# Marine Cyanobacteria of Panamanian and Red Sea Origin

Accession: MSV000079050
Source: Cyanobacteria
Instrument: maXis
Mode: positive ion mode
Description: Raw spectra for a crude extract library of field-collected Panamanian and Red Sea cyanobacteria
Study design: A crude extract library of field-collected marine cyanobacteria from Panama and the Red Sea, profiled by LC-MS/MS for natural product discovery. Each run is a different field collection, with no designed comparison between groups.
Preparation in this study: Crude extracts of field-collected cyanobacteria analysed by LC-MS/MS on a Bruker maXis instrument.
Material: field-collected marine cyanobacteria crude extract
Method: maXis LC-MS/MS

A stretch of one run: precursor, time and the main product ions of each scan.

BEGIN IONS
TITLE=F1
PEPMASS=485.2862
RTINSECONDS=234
227.141 53
313.095 33
327.193 36
337.252 35
412.284 61
413.267 57
430.291 48
431.297 35
466.315 100
470.283 51
END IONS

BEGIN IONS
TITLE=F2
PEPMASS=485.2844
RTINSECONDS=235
181.083 65
319.241 65
412.282 90
413.264 59
414.277 93
430.297 65
448.310 68
466.314 91
470.286 58
485.282 100
END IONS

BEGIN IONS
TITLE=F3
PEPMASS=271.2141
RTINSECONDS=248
105.067 39
107.089 25
149.006 26
175.120 25
226.113 35
233.082 25
244.131 26
253.134 100
262.143 79
271.216 70
END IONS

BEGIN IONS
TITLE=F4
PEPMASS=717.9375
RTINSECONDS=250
337.251 27
412.285 100
413.290 25
430.294 31
448.304 20
466.314 69
467.319 18
504.263 96
505.263 23
717.946 25
END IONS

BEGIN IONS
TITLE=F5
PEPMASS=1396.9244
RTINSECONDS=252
412.285 50
430.295 65
431.297 19
448.304 52
449.311 18
466.315 100
467.317 34
931.625 91
932.628 65
933.630 18
END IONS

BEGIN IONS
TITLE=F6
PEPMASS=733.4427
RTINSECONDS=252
463.277 3
505.338 4
548.341 8
551.346 4
633.392 3
648.393 65
649.395 28
650.399 6
651.401 3
733.446 100
END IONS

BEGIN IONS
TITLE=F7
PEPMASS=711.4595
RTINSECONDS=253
158.118 9
186.113 47
201.123 54
202.127 14
285.179 10
398.265 100
399.270 30
511.348 46
512.352 16
513.353 10
END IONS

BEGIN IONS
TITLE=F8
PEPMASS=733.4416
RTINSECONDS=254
375.206 6
504.268 5
505.329 6
548.340 10
549.346 5
551.340 9
648.394 100
649.397 33
650.398 6
733.447 86
END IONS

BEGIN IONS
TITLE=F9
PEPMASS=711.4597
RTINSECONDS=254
186.112 46
187.115 16
201.123 42
285.181 10
398.263 100
399.267 36
400.270 9
511.351 22
526.362 8
711.465 8
END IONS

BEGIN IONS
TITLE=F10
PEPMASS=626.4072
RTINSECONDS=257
186.114 50
187.115 10
231.169 6
285.180 7
289.152 8
398.264 100
399.269 30
412.280 6
511.340 12
624.405 7
END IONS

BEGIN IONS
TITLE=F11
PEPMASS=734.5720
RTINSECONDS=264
137.097 11
138.099 10
138.128 21
145.102 23
298.987 10
336.172 13
599.443 14
600.467 10
702.539 12
734.577 100
END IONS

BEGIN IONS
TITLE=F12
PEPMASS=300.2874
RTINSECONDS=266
109.101 9
119.030 8
119.082 11
131.088 9
137.046 18
144.092 9
154.086 8
157.104 14
265.248 10
300.290 100
END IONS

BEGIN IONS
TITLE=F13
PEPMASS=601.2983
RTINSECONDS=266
105.070 10
197.136 8
300.099 9
334.188 8
497.244 8
571.288 8
599.275 12
599.314 16
599.373 14
601.300 100
END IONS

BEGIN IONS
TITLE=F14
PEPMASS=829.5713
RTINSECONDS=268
128.069 26
137.097 19
163.112 18
188.144 18
437.196 14
765.533 16
797.552 100
798.548 47
799.561 48
800.571 18
END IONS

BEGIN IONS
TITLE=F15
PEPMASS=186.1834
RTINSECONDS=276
116.105 12
128.063 4
143.063 5
186.184 100
END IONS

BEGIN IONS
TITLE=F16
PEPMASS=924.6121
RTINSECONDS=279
186.113 22
297.198 10
398.264 52
399.269 13
413.277 36
526.360 27
693.451 25
694.471 13
922.007 100
923.008 31
END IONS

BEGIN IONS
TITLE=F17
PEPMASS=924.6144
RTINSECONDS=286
186.112 7
285.188 6
398.268 43
399.267 6
413.278 16
415.271 6
693.460 13
694.448 8
922.012 100
923.017 27
END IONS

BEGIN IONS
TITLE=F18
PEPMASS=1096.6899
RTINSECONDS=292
338.242 4
357.914 3
382.216 3
398.265 4
399.265 4
563.381 4
577.259 3
739.342 3
1094.682 11
1096.693 100
END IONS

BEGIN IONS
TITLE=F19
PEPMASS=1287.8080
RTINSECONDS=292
100.111 51
308.198 34
311.196 36
343.220 46
438.296 75
439.300 35
535.347 100
536.352 45
567.371 50
1287.812 57
END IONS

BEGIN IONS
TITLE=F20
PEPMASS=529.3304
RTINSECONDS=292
158.116 10
166.085 12
185.121 10
186.112 35
213.159 19
283.207 15
398.268 15
494.327 14
511.344 10
529.332 100
END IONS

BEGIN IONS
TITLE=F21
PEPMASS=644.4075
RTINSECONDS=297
100.112 100
284.191 43
311.195 32
325.708 39
343.229 29
592.879 41
593.381 41
628.393 32
628.902 28
644.410 76
END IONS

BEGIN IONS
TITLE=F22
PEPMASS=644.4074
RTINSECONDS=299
100.111 71
284.190 34
325.711 35
326.210 33
440.791 32
592.886 41
593.380 37
628.395 30
628.899 39
644.411 100
END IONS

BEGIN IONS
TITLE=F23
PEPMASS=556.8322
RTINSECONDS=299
186.111 27
196.133 27
332.684 10
352.210 16
398.266 10
401.738 14
448.799 9
472.786 12
555.257 14
556.836 100
END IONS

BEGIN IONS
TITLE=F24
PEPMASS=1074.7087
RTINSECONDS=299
186.111 22
285.178 16
395.259 14
398.265 100
399.267 24
564.373 37
565.378 23
677.466 18
693.457 24
1074.715 28
END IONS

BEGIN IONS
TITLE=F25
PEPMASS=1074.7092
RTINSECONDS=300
186.112 25
285.181 20
395.261 15
398.264 100
399.270 34
564.372 56
565.376 15
677.461 26
693.453 27
1074.718 26
END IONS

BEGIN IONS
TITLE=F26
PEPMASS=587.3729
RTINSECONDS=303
115.143 4
175.082 4
271.021 3
273.123 4
281.148 6
304.702 4
585.266 5
585.358 6
585.404 5
587.376 100
END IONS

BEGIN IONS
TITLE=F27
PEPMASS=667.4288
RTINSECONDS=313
100.111 31
132.103 21
308.196 17
309.179 27
325.705 30
398.265 22
398.768 21
513.346 100
513.847 55
514.345 33
END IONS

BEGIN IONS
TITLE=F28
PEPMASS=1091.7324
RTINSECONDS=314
186.110 17
296.192 20
398.262 100
399.265 33
508.349 15
564.381 63
677.455 21
693.455 32
806.642 17
1075.715 46
END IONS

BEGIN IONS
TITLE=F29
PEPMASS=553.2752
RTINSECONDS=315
186.112 56
196.135 63
338.241 24
351.714 31
352.212 25
412.279 43
430.766 24
472.287 35
550.339 27
553.278 100
END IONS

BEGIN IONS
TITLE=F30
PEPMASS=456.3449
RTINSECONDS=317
105.073 7
137.043 6
149.096 10
201.126 6
249.176 7
300.103 7
337.217 100
338.221 22
339.232 10
430.159 6
END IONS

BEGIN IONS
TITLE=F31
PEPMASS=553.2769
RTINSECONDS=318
186.112 29
196.133 26
211.140 24
316.180 22
338.238 16
351.707 18
411.216 17
412.278 39
495.270 18
553.280 100
END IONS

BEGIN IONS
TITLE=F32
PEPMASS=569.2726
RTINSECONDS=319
168.103 11
468.250 6
469.260 7
481.229 13
482.258 9
509.252 15
541.279 17
542.290 7
567.254 13
569.274 100
END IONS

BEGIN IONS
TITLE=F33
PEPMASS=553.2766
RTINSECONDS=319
158.118 18
186.114 29
196.131 24
302.182 29
302.680 17
351.716 27
394.270 17
411.224 20
472.287 18
553.283 100
END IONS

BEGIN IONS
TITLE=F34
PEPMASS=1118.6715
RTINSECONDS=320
168.103 15
227.179 15
283.199 20
412.282 13
563.377 30
564.380 15
676.466 11
1114.670 13
1116.764 37
1118.680 100
END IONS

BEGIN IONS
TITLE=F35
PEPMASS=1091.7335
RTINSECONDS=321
186.111 24
282.181 30
398.267 100
564.372 22
565.372 17
578.398 15
677.469 18
693.444 14
1074.692 24
1075.723 26
END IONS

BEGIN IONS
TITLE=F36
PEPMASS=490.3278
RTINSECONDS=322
65.003 6
195.114 8
210.133 6
225.089 11
319.207 6
337.154 8
337.216 100
338.218 28
353.256 6
383.147 6
END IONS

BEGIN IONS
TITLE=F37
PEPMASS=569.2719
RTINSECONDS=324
469.259 3
481.224 9
481.258 5
509.254 16
510.256 6
538.255 5
541.279 7
542.285 4
551.269 3
569.276 100
END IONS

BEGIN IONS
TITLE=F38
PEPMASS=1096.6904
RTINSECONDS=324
398.262 5
399.265 4
412.279 11
560.275 3
564.376 3
578.396 3
693.465 4
911.587 3
1094.677 12
1096.697 100
END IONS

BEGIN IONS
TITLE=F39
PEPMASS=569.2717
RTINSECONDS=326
481.226 6
509.253 20
510.258 7
523.232 3
538.264 4
541.279 10
542.285 3
551.266 3
567.257 5
569.276 100
END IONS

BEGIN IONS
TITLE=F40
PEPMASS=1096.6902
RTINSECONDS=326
340.239 4
398.258 4
412.284 4
578.388 9
691.484 3
749.531 4
758.834 3
805.268 3
1094.679 8
1096.698 100
END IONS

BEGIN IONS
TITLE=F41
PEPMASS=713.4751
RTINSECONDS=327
359.219 7
441.281 7
499.324 6
500.329 7
540.645 6
557.366 12
571.374 7
573.387 7
627.900 6
713.477 100
END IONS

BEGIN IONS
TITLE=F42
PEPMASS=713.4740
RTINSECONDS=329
306.699 7
333.207 10
359.221 10
395.274 7
403.242 7
541.806 6
557.374 20
571.384 8
627.122 7
713.478 100
END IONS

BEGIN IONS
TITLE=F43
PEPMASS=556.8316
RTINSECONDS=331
168.101 19
186.109 42
196.133 30
400.254 18
401.734 32
402.243 20
451.312 20
553.280 33
554.284 26
556.834 100
END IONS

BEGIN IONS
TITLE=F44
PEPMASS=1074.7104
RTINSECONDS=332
186.110 36
285.181 18
398.263 100
399.269 31
564.373 49
565.383 13
677.453 18
678.458 12
693.452 23
1074.714 18
END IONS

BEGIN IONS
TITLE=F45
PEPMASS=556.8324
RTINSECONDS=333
186.111 18
282.195 15
339.692 12
401.733 20
472.285 18
506.799 12
553.279 31
554.285 32
555.286 27
556.835 100
END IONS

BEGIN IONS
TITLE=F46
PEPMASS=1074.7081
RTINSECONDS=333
186.110 24
285.175 18
398.263 100
399.266 25
511.351 23
564.373 33
565.378 17
677.461 19
693.457 34
1074.712 30
END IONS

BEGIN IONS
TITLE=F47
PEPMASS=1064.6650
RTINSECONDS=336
296.109 4
384.230 3
431.179 2
576.305 3
1037.705 3
1064.673 100
END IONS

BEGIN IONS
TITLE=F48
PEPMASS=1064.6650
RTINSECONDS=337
395.180 4
989.791 3
1064.675 100
END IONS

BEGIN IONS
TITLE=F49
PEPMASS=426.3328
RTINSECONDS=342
147.089 11
147.118 10
163.114 9
175.109 10
283.170 76
284.174 22
312.251 11
339.230 100
340.236 19
341.239 17
END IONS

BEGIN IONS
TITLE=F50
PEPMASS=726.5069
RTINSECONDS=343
209.148 2
385.238 2
387.257 2
403.245 2
491.697 2
541.251 3
692.466 2
694.490 3
724.494 9
726.513 100
END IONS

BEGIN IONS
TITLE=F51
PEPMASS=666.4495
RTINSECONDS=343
163.115 8
345.243 32
377.227 9
485.205 8
487.270 8
635.436 10
636.440 14
663.400 10
663.909 10
666.457 100
END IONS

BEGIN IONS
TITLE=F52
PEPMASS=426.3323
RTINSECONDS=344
121.100 12
147.115 17
175.114 14
266.185 5
283.169 80
284.175 10
285.177 5
339.233 100
339.290 6
340.236 26
END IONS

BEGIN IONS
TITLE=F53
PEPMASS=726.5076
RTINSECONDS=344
348.205 3
366.239 4
385.236 3
391.210 5
393.266 3
501.372 2
551.268 4
692.469 2
724.492 14
726.511 100
END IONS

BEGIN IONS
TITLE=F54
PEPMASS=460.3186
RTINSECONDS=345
147.115 20
175.111 21
281.155 12
283.169 82
284.173 20
323.199 16
338.227 18
339.231 100
340.233 13
371.217 13
END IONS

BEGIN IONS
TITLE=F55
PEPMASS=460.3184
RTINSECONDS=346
105.069 12
175.111 27
281.151 10
283.172 100
284.168 30
338.222 18
339.231 93
340.234 27
341.241 10
371.220 10
END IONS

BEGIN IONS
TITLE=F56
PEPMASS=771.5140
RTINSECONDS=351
121.072 5
265.811 5
339.235 9
340.232 7
557.341 5
615.408 20
616.414 10
629.421 9
630.418 5
771.522 100
END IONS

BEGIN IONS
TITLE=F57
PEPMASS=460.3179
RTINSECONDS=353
105.070 8
121.102 6
147.118 12
175.114 9
283.170 100
284.173 29
337.221 6
338.220 6
339.230 61
340.237 24
END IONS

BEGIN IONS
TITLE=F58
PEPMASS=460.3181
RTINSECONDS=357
105.069 5
121.101 6
147.116 7
175.111 12
176.116 3
283.169 100
284.172 17
285.175 3
339.232 35
340.235 14
END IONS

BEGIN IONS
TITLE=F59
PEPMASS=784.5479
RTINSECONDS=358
137.047 6
283.162 7
323.194 7
339.231 7
425.190 7
457.291 7
572.776 7
591.823 7
782.537 12
784.554 100
END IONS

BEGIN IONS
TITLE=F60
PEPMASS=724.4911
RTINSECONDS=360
359.220 5
387.252 2
388.252 2
655.043 2
655.448 3
692.462 4
693.473 3
694.488 6
695.500 3
724.496 100
END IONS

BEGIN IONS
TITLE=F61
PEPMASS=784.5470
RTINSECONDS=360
283.175 8
397.362 6
413.212 4
724.499 4
782.540 16
784.552 100
END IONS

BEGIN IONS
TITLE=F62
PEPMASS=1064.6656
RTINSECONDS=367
616.737 1
887.744 1
1036.672 1
1042.669 1
1044.665 1
1044.709 1
1062.800 1
1064.673 100
END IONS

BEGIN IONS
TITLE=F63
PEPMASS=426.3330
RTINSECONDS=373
121.099 11
133.099 9
147.117 17
175.114 12
283.169 100
284.173 26
339.231 93
340.238 26
341.237 6
424.314 6
END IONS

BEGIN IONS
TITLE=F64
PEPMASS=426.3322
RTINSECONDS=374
121.103 14
147.116 8
160.089 10
175.112 17
176.116 6
283.169 98
284.174 27
286.220 5
339.233 100
340.236 27
END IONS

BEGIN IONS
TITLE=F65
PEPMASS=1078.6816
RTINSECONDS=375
131.165 4
186.116 7
298.205 3
398.266 4
566.399 4
693.474 3
1057.713 3
1058.676 4
1059.727 2
1078.688 100
END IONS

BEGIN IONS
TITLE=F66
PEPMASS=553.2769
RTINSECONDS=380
156.101 7
183.147 10
186.112 25
187.115 7
338.246 12
412.280 39
413.280 8
421.240 13
494.268 11
553.280 100
END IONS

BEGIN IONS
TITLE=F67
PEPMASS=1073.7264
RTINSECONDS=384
179.075 29
298.205 26
330.157 36
395.273 22
398.263 47
662.451 23
711.404 29
798.866 32
1056.703 100
1057.701 42
END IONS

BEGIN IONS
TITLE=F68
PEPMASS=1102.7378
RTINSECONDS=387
186.113 28
299.197 9
412.280 100
413.283 24
578.390 23
579.394 9
691.472 10
749.521 17
750.519 10
1102.754 11
END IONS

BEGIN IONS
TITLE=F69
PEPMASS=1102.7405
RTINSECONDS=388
186.112 32
299.194 12
412.280 100
413.282 26
578.389 35
579.392 10
691.473 13
749.515 17
750.518 11
1102.746 14
END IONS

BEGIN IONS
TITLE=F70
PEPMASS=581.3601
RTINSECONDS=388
187.018 66
269.132 67
413.270 53
443.267 70
495.292 52
496.290 63
578.351 52
578.839 47
579.342 80
579.837 100
END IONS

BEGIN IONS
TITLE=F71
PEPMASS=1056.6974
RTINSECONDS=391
114.055 21
282.183 15
298.215 35
395.264 44
396.274 15
549.360 35
550.368 16
662.448 20
663.456 16
1056.707 100
END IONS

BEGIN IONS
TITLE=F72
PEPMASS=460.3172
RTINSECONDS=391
121.101 9
122.093 5
147.114 10
175.111 11
283.169 63
284.171 35
285.172 8
339.231 100
340.235 23
341.239 7
END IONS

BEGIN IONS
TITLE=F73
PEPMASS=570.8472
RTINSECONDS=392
158.118 10
168.101 7
186.115 7
281.188 7
337.194 5
412.282 6
438.795 5
486.306 7
550.256 6
570.853 100
END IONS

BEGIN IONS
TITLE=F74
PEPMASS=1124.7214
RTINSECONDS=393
413.282 10
750.517 4
1122.715 11
1124.727 100
END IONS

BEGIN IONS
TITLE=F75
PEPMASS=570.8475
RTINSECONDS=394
158.117 8
168.101 6
186.111 17
353.219 7
380.243 8
394.237 8
414.278 8
416.258 7
520.821 7
570.851 100
END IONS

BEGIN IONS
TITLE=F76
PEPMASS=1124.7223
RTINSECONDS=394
412.280 7
413.279 7
693.306 4
749.535 4
1065.668 4
1122.710 30
1124.726 100
END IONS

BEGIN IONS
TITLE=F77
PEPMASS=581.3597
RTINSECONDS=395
281.184 5
296.128 5
303.128 6
412.287 5
495.781 5
518.784 6
561.393 5
575.349 6
578.860 6
581.362 100
END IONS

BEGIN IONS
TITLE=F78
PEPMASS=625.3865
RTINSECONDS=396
386.263 7
413.276 7
425.219 7
436.275 7
475.232 6
566.260 8
579.291 6
581.288 6
602.267 8
625.390 100
END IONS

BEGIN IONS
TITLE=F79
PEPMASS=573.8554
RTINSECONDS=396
158.115 8
168.095 7
186.111 26
296.174 15
421.758 7
570.850 100
571.350 47
571.853 21
572.355 7
573.857 24
END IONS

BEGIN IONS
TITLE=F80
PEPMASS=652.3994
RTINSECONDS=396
100.111 100
250.180 43
251.185 35
325.709 26
363.265 29
476.349 32
596.859 31
644.408 39
644.926 32
645.406 28
END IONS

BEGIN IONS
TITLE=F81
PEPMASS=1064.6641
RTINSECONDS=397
282.185 8
349.223 5
398.286 4
510.461 5
534.411 5
547.818 6
554.275 4
599.810 5
1044.688 5
1064.666 100
END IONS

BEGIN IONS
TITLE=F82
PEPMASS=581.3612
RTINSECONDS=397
78.102 5
167.125 5
168.102 7
388.687 5
465.227 6
494.293 5
495.295 10
499.809 6
577.867 6
581.364 100
END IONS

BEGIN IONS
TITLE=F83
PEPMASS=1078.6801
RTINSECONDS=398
186.111 1
213.156 1
227.174 1
395.256 1
396.275 1
547.826 1
662.448 1
663.449 1
1057.706 1
1078.686 100
END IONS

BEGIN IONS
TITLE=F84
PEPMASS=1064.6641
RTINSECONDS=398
283.174 7
395.265 6
1064.677 100
END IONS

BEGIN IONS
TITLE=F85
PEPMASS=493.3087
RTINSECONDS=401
145.103 5
200.100 5
279.224 4
325.214 8
334.180 6
338.224 8
381.193 5
438.199 10
491.277 5
493.313 100
END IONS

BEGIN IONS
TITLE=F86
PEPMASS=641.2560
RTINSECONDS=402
100.112 73
440.792 84
441.295 28
555.868 40
567.370 27
576.869 34
592.880 100
593.386 58
628.399 46
628.899 70
END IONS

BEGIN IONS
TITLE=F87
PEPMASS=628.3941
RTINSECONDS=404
188.102 9
317.178 10
331.186 11
464.027 9
581.316 19
625.303 42
625.390 100
625.475 12
626.294 15
626.393 40
END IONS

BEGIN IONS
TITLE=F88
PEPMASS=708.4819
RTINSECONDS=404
137.100 19
233.187 14
277.216 13
335.177 14
571.366 20
663.375 20
708.484 100
END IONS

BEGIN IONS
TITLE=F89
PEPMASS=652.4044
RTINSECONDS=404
100.112 100
146.115 26
198.109 32
343.221 26
592.886 22
628.892 24
644.406 34
648.900 23
649.409 24
652.404 26
END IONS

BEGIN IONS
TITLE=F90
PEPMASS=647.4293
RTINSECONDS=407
100.112 94
440.791 60
441.294 48
567.368 54
592.879 100
593.382 58
628.400 60
628.900 53
644.410 88
644.914 51
END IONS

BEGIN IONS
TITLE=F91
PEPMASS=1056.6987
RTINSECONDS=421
168.101 28
267.170 36
282.182 34
283.201 27
298.213 31
395.264 78
549.363 44
662.450 35
663.453 23
1056.706 100
END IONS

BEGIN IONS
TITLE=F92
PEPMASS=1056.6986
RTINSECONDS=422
114.054 23
282.180 39
283.200 21
298.212 28
395.265 85
396.270 25
549.362 36
662.448 21
663.442 17
1056.702 100
END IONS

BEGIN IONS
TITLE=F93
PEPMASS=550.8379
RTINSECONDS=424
140.104 11
186.113 16
338.235 12
398.260 30
412.276 11
547.830 100
548.330 83
548.831 28
548.952 11
550.833 16
END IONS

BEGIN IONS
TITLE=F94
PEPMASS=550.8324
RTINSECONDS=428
186.114 11
196.131 14
268.180 9
392.731 12
398.266 20
399.266 12
547.833 71
548.329 100
548.832 58
550.835 20
END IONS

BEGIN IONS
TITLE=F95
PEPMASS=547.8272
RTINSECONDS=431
140.108 5
168.101 8
186.111 4
196.129 9
300.695 4
369.199 5
392.733 10
393.242 8
463.278 5
547.830 100
END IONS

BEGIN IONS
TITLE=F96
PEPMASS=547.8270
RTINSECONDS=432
140.108 8
168.104 7
314.668 7
386.252 6
392.740 14
421.250 9
468.777 7
469.272 6
533.830 6
547.829 100
END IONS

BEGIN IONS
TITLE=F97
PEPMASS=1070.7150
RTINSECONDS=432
283.201 14
395.264 29
547.837 25
549.365 17
662.452 14
775.537 14
1056.705 100
1057.709 33
1058.727 15
1070.724 18
END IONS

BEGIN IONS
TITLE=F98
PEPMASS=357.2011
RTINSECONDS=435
105.069 5
145.077 6
163.078 5
259.207 5
276.146 6
276.222 6
277.797 6
295.196 5
323.269 6
357.204 100
END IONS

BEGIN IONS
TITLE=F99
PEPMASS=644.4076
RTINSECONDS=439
100.112 100
308.197 24
311.200 26
315.229 21
325.710 39
535.347 22
592.878 42
628.399 48
628.907 37
644.411 64
END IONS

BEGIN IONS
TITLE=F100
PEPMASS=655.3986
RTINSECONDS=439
100.112 60
198.111 29
600.877 33
601.371 22
636.396 57
651.917 28
652.410 69
652.909 67
653.415 40
655.404 100
END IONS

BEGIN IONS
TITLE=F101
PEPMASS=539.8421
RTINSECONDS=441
168.103 9
211.144 7
288.905 7
294.162 7
327.698 7
417.246 7
433.766 7
487.296 7
537.328 8
539.846 100
END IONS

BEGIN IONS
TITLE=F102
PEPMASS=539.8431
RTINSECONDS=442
114.089 8
140.105 8
168.099 10
483.303 14
490.302 8
490.820 10
528.859 19
529.367 14
537.341 12
539.845 100
END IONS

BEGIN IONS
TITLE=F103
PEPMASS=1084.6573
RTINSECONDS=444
555.815 9
556.320 10
556.817 14
557.311 8
557.812 8
558.313 7
1079.692 100
1080.693 94
1081.694 52
1082.695 11
END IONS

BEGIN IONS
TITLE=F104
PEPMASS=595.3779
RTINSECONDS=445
184.075 10
242.110 7
283.110 8
288.064 7
300.299 7
303.125 7
410.676 7
428.276 7
565.242 9
595.381 100
END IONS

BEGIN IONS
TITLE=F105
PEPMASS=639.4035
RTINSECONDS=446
501.233 5
529.225 4
547.231 10
548.237 4
549.227 4
566.243 4
567.248 4
575.229 7
576.228 4
639.409 100
END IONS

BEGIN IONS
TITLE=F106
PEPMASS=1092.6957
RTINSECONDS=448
409.267 4
554.830 2
563.820 3
751.544 3
1072.717 3
1090.716 2
1092.704 100
END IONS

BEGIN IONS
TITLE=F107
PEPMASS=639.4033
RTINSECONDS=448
317.211 4
391.192 4
504.171 4
510.258 3
550.245 4
565.239 6
575.249 3
619.432 6
624.244 4
639.406 100
END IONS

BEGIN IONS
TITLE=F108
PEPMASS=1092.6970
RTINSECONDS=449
143.087 2
411.207 1
541.227 2
552.711 2
625.300 2
1064.671 2
1070.693 2
1071.718 2
1072.732 2
1092.704 100
END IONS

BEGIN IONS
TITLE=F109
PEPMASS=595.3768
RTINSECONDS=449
163.038 4
184.075 6
185.073 5
477.707 4
480.265 4
524.273 4
537.254 5
593.360 4
593.401 4
595.382 100
END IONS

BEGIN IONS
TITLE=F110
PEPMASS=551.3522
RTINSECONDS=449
227.187 5
421.232 5
433.190 5
451.241 6
463.211 13
521.248 10
523.265 8
548.323 5
549.374 27
551.354 100
END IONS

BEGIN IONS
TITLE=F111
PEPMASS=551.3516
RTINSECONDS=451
186.086 4
215.082 4
451.246 6
465.249 3
493.254 4
521.254 12
522.256 6
548.825 6
549.373 13
551.354 100
END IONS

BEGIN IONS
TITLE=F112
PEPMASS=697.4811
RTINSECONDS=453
184.989 5
313.270 6
324.142 4
361.230 7
363.250 8
376.294 5
498.275 5
667.469 7
692.900 5
697.483 100
END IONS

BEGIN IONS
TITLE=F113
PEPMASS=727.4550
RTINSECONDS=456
121.098 2
155.108 3
215.127 2
288.128 2
361.237 3
384.741 2
463.243 3
557.364 2
724.508 4
727.460 100
END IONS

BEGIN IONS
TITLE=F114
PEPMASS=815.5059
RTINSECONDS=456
163.074 3
313.279 4
339.059 3
575.832 4
641.659 4
728.502 4
811.567 7
812.480 3
812.538 4
815.515 100
END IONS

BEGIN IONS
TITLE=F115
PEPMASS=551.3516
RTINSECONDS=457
186.088 2
465.241 4
480.262 2
507.237 5
508.243 3
520.252 3
521.257 7
522.258 4
523.265 3
551.355 100
END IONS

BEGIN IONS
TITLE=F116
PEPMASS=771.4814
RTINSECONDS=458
303.143 2
361.245 2
363.248 3
364.258 2
588.360 2
693.784 2
767.544 2
768.541 2
769.500 2
771.488 100
END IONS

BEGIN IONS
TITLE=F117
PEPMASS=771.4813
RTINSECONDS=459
150.093 3
191.090 3
247.206 2
361.240 4
363.255 5
406.026 3
729.307 3
768.535 2
769.498 3
771.487 100
END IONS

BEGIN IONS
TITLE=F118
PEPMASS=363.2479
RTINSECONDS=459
139.108 9
169.100 6
211.152 6
251.114 8
286.226 8
317.216 6
337.037 8
345.263 5
361.234 76
363.251 100
END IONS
